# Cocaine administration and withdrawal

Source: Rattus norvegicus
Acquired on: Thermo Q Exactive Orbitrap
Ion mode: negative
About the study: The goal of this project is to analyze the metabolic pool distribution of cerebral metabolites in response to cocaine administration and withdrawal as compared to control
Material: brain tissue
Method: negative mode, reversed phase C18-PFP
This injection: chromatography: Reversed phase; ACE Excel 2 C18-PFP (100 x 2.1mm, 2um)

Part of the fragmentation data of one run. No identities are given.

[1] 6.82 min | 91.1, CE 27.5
58.9   6, 70.9   8, 89.0   4,
90.9   100

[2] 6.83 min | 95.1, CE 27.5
94.1   9, 94.9   100

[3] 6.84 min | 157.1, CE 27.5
95.0   1, 101.0   1, 113.0   11,
114.1   2, 138.1   2, 139.0   2,
140.1   2, 157.1   100

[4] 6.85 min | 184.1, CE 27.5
69.0   6, 88.9   47, 93.2   8,
94.7   9, 96.9   11, 101.1   16,
108.6   10, 125.1   8, 137.1   6,
139.0   100, 140.0   13, 141.2   9,
142.3   8, 150.8   13, 154.9   5,
165.1   60, 165.9   10, 168.3   5

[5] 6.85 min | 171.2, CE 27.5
83.3   2, 84.8   1, 99.1   1,
113.0   1, 114.2   3, 125.1   2,
125.9   2, 126.9   20, 128.1   3,
142.1   1, 152.0   8, 153.0   14,
154.3   2, 171.0   100

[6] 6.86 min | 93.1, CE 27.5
92.0   5, 92.9   100

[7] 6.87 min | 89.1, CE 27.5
70.9   1, 88.9   100

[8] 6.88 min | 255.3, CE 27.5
140.8   6, 195.0   6, 232.3   3,
233.9   4, 236.8   100, 237.6   10,
246.5   31, 255.2   44

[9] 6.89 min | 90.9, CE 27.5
59.1   4, 71.0   8, 88.9   6,
90.8   100

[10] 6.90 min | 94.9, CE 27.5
76.9   1, 94.8   100

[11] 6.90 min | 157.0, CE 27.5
59.0   1, 61.0   1, 94.9   1,
96.9   1, 111.0   1, 113.1   4,
128.0   1, 129.1   1, 139.1   6,
157.1   100

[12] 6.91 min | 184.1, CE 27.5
68.8   14, 88.9   73, 101.1   8,
109.2   12, 123.1   8, 124.8   7,
137.0   20, 139.1   100, 139.9   12,
140.9   39, 150.9   7, 154.1   15,
155.0   9, 157.0   6, 165.1   91,
166.1   8, 167.1   12, 174.0   12
